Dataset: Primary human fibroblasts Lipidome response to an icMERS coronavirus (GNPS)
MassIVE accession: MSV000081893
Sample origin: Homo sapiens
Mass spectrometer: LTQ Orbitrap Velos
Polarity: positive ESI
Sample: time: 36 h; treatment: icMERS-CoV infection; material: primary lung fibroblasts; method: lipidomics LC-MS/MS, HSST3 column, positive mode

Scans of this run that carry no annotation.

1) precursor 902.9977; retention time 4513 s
Major, above 50% of base peak: [886.178]
Moderate, 15-50%: [885.161]
Minor, below 15%: [590.839,603.770,646.903,591.905]

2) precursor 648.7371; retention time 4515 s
Major, above 50% of base peak: [648.734]
Moderate, 15-50%: [647.724]
Minor, below 15%: [648.508,648.906,649.003,648.953,649.054,648.358,648.544,649.103]

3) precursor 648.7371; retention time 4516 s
Major, above 50% of base peak: [630.768]
Moderate, 15-50%: [631.627]

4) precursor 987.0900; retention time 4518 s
Major, above 50% of base peak: [970.219]
Moderate, 15-50%: [969.234]
Minor, below 15%: [952.272,926.836,927.958,951.274]

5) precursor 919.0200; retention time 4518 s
Major, above 50% of base peak: [184.073]
Moderate, 15-50%: [647.735,901.023,329.290,166.105,256.090,861.053,410.434,327.368,431.948,263.151,110.082,137.985,447.533,95.899]

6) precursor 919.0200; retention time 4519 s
Major, above 50% of base peak: [902.155,901.136]
Moderate, 15-50%: [900.328]
Minor, below 15%: [859.774,884.010,619.528,882.978,860.980,858.870,885.331,890.976,573.683,886.987,662.709,639.718,652.983,908.062,902.986,834.060,895.129,311.383,595.901,644.917,405.721,562.901,767.996,866.024]

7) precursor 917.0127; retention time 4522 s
Major, above 50% of base peak: [900.114]
Moderate, 15-50%: [899.037]
Minor, below 15%: [881.958,898.316]

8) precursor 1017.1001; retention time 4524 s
Major, above 50% of base peak: [1000.312]
Moderate, 15-50%: [999.206]
Minor, below 15%: [982.208]

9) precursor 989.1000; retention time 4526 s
Major, above 50% of base peak: [97.101]
Moderate, 15-50%: [111.117,970.999,212.067,106.892,259.842,368.250,123.116,180.088,288.719,566.148,644.578,743.945,417.075,904.797,613.130,688.579,196.918,321.911,147.139,320.292,97.884,156.180,133.006,104.062]

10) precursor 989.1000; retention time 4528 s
Major, above 50% of base peak: [972.290]
Moderate, 15-50%: [971.312]
Minor, below 15%: [970.504,954.187,953.210]

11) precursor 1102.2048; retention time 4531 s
Major, above 50% of base peak: [1085.238]
Moderate, 15-50%: [850.798,1044.146,1086.026,1048.221,851.755,1047.085,920.021,1058.203,991.150,917.053,754.715]
Minor, below 15%: [755.582,803.837,946.737,823.872,683.090,951.104,848.708,922.222,1067.322,746.009,752.767,841.043,1059.323,619.753,686.217,785.875]

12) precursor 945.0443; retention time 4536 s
Major, above 50% of base peak: [945.044]
Minor, below 15%: [97.101,111.117,927.029,106.889,565.779,857.198,241.082,668.348,92.096,761.613,775.295,95.878,322.374,873.631,149.046]

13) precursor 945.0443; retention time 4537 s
Major, above 50% of base peak: [928.152]
Moderate, 15-50%: [927.156]

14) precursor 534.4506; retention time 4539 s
Major, above 50% of base peak: [516.500,517.492]
Moderate, 15-50%: [474.504]
Minor, below 15%: [476.487,499.437,498.502,492.679,475.429,490.559,473.537,506.746,500.494,446.506,445.446,456.310,478.082,417.427,287.111]

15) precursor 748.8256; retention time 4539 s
Major, above 50% of base peak: [300.325]
Moderate, 15-50%: [184.073,338.377]
Minor, below 15%: [282.315,660.736]

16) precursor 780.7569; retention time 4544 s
Major, above 50% of base peak: [184.073]
Moderate, 15-50%: [389.300]
Minor, below 15%: [329.326,106.887,286.023,553.126,106.099,237.896,244.866,265.736,486.440]

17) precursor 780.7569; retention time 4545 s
Major, above 50% of base peak: [762.798,745.752,763.670]
Moderate, 15-50%: [392.359,721.803,722.836,720.614,389.481,764.668]
Minor, below 15%: [609.427,592.868,744.714,393.312,480.460,657.106,639.658,521.498,524.522,693.763,704.794,746.887,500.605,620.491,707.442,403.441,649.979,537.734,771.800]

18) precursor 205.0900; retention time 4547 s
Major, above 50% of base peak: [149.136,187.086]
Moderate, 15-50%: [135.105,159.067,121.125,123.081]
Minor, below 15%: [147.172,160.105,173.836,129.036,188.208,200.185]

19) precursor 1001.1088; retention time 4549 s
Major, above 50% of base peak: [984.258,983.200]
Moderate, 15-50%: [965.156]
Minor, below 15%: [966.349,941.098,985.087,925.217,954.985,686.853,693.767,679.432,622.861,870.843,893.288,952.319,757.812,941.839,572.867,903.133,731.887,957.461,959.031,700.552,943.167,899.312,707.116]

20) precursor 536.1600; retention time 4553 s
Major, above 50% of base peak: [299.061,281.050,415.035]
Moderate, 15-50%: [149.044,359.027]
Minor, below 15%: [167.055,344.975,476.869,221.083,223.063,503.105,341.017,239.094,417.856]

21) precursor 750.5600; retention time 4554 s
Major, above 50% of base peak: [339.380,338.377]
Moderate, 15-50%: [184.073]
Minor, below 15%: [661.740,340.384,387.288,185.076,495.581,647.305,114.915,234.780,226.103,106.891,619.670]

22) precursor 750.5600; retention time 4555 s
Major, above 50% of base peak: [732.565,339.400,364.369]
Moderate, 15-50%: [390.303,392.389,733.528,577.758,690.703,387.281,661.875,579.823,619.849]
Minor, below 15%: [302.340,493.793,495.740,620.892,707.379,492.764,691.976,714.932,359.344,662.959,494.656,184.107,626.893,596.923,622.363,323.276]

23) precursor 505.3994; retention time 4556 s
Major, above 50% of base peak: [487.523]
Moderate, 15-50%: [497.089,447.388]
Minor, below 15%: [488.332,283.050,417.354,469.472,445.445,489.229,463.401,281.103,449.663,446.365,253.263,461.664,345.362]

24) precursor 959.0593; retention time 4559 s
Major, above 50% of base peak: [942.275,941.243]
Moderate, 15-50%: [647.032]
Minor, below 15%: [647.915]

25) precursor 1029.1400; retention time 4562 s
Major, above 50% of base peak: [1011.410,1012.245]
Minor, below 15%: [968.974,994.055,999.063,983.104,1010.593,1013.134,993.001,944.183,970.011,916.347,689.787,593.024,784.787,823.553,824.294,685.577,688.934,759.030,845.191,897.077,816.057,337.381]

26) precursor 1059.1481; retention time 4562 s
Major, above 50% of base peak: [201.128,154.023,421.208]
Moderate, 15-50%: [240.759,829.746,998.782,141.933,656.387,652.893,168.159,319.224,101.072,222.766,789.002]

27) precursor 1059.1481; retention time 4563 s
Major, above 50% of base peak: [1042.291]
Minor, below 15%: [1041.357,999.068]

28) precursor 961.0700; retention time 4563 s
Major, above 50% of base peak: [647.724,961.068]
Moderate, 15-50%: [942.051,646.719,648.728,943.057]
Minor, below 15%: [352.392,651.720,633.708,353.395]

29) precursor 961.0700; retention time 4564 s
Major, above 50% of base peak: [944.045]
Moderate, 15-50%: [943.097,942.319,925.883]
Minor, below 15%: [648.900,647.925,945.090,605.753,900.915]

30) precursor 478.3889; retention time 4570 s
Major, above 50% of base peak: [460.416,461.421]
Moderate, 15-50%: [459.447,420.331,419.424]
Minor, below 15%: [443.383,442.542,418.383,469.173,390.337,421.315,415.353,433.528,338.404,392.364,402.253,380.450,320.334,253.253,404.396,401.380,462.438]

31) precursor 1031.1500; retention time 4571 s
Major, above 50% of base peak: [1014.422,1013.723]
Moderate, 15-50%: [1012.722]
Minor, below 15%: [1000.918,978.247,999.389,603.797,633.593,972.495,971.220,251.892,973.136,1011.231,968.081,828.703,688.220,630.917,1002.543,870.976,667.189,794.633,776.743]

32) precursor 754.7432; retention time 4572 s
Major, above 50% of base peak: [637.802,736.873,623.802,609.865,695.578]
Moderate, 15-50%: [737.660,636.917,392.356,613.621,622.817,549.405,694.889,696.610,718.761,609.041,509.583]
Minor, below 15%: [678.723,719.492,736.242,393.429,669.299,495.676,537.688,677.724,643.524,362.351,432.751,512.656]

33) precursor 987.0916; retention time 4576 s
Major, above 50% of base peak: [970.236]
Moderate, 15-50%: [969.463]
Minor, below 15%: [968.569,927.270]

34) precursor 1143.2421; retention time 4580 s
Major, above 50% of base peak: [1125.386,1126.451]
Moderate, 15-50%: [1083.350,1067.430,891.709,914.936,844.298,967.902,939.849,1109.314,877.056]
Minor, below 15%: [1097.182,1101.235,872.836,885.204,1048.697,960.830,818.250,998.929,1086.060,787.044,1087.923,1082.158,654.866,1107.159,969.425,1015.780,587.873]

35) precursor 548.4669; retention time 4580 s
Major, above 50% of base peak: [111.116,123.117,109.101,133.086,97.101,264.265,123.080,106.892,135.078,515.555,258.277,273.822]
Moderate, 15-50%: [429.374]

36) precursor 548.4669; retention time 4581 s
Major, above 50% of base peak: [530.491,531.439]
Moderate, 15-50%: [475.509,488.414,490.464]
Minor, below 15%: [305.249,461.339,512.534,489.352,532.511,471.263,513.442,443.278,295.263,379.393,503.328,519.503,227.001,362.448,306.168,430.309,533.348,419.306,484.855]

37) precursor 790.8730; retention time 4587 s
Major, above 50% of base peak: [300.325]
Moderate, 15-50%: [184.073,790.876,338.377]
Minor, below 15%: [534.594,185.076,282.314]

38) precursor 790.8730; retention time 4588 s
Major, above 50% of base peak: [300.326]
Minor, below 15%: [605.760,301.022,772.901,773.823]

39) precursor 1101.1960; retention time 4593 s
Major, above 50% of base peak: [1084.336]
Minor, below 15%: [1083.377]

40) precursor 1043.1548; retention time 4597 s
Major, above 50% of base peak: [1026.270,1025.250]
Moderate, 15-50%: [984.438,955.494]
Minor, below 15%: [983.138,687.779,1008.260,945.003,1009.171,999.400,871.144,986.118,893.094,1007.227,897.035,657.056,911.238,872.841,918.653,769.867,981.159,896.022,903.808,914.235,830.981,849.564,503.447,799.783]

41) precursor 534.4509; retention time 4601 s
Major, above 50% of base peak: [516.445]
Moderate, 15-50%: [517.481,499.404,474.319,476.524]
Minor, below 15%: [498.434,475.265,526.031,489.464,255.265,491.740,351.309,446.533,449.541,465.364,439.274]

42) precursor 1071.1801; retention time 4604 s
Major, above 50% of base peak: [1054.342,1053.170]
Minor, below 15%: [1013.320,1035.518,1012.463,1011.106,659.992,748.906,832.992,955.150,823.711,983.137,914.048,968.042,1007.454,830.881,998.077,953.627,822.495,799.990,938.769,876.225,997.376,786.766,986.066,535.612,607.105,867.691]

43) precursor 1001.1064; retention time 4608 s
Major, above 50% of base peak: [984.202,983.082]
Minor, below 15%: [941.094,943.026,965.072,838.048,869.233,879.293,963.368,595.746,605.913,939.008,715.908,744.688,769.940,967.366,590.842]

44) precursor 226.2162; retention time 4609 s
Major, above 50% of base peak: [167.173]
Moderate, 15-50%: [166.209,208.150,141.097,100.112,209.224]
Minor, below 15%: [123.123,184.146,169.184]

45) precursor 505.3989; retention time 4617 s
Major, above 50% of base peak: [487.587]
Moderate, 15-50%: [488.582]
Minor, below 15%: [447.229,445.383,497.127,283.142,416.264,282.197,428.508,281.137,431.441,211.163,417.318,345.338,489.593,209.179,221.222,436.462,249.275,295.197,379.423,248.186]

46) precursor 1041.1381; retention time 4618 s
Major, above 50% of base peak: [1041.138]
Minor, below 15%: [184.072,724.387,434.066,106.891,983.424,120.857,665.656,721.377,192.994,292.724,151.147,857.624,556.458,99.885,226.057,404.143,331.250,735.681]

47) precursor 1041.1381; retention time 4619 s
Major, above 50% of base peak: [1023.289,1024.324]
Moderate, 15-50%: [983.252,1006.469]
Minor, below 15%: [981.138,980.202,995.472,895.182,954.343,939.060,1007.765,943.196,968.140,956.079,997.458,972.039,999.233,824.003,1005.099,909.654,928.002,1025.922,700.832,1009.139,879.317,682.096,739.608,952.512]

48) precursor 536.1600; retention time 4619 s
Major, above 50% of base peak: [299.061,281.050,149.044]
Moderate, 15-50%: [415.035,344.975,167.055]
Minor, below 15%: [359.027,417.856,221.084,223.063,476.869,341.017,239.094,225.042,326.965]

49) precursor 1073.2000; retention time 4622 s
Major, above 50% of base peak: [1056.268]
Moderate, 15-50%: [1055.111,1038.108]
Minor, below 15%: [1015.078,1011.166,1027.181,984.304,1014.062,1013.022,977.114,972.090,890.987,1030.474,932.643,1037.148,905.917,922.140,489.373,1015.922,376.303,855.651,779.591,841.826,1009.246,805.141,711.887,737.968,1053.219]

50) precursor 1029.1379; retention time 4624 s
Major, above 50% of base peak: [1012.332,1011.454]
Moderate, 15-50%: [969.334,1010.797]
Minor, below 15%: [983.232,944.098,971.329,748.779,995.650,954.429,970.233,842.854,999.180,871.816,847.533,915.661,843.864,295.225,901.936,676.731,491.542,517.487,955.148,650.741,930.084,473.505,967.072,559.661]

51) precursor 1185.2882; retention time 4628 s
Major, above 50% of base peak: [1167.455,1168.466]
Moderate, 15-50%: [1109.571,1125.320,1149.736,1141.556,1139.405,1123.652,960.309,1128.144,1098.097,721.633,1071.166,1156.538,872.300,1072.288,712.947,555.415,1100.719,1018.560,1074.893,1151.816]
Minor, below 15%: [1006.412,1121.411,1008.233,1143.558,888.989,1091.985]
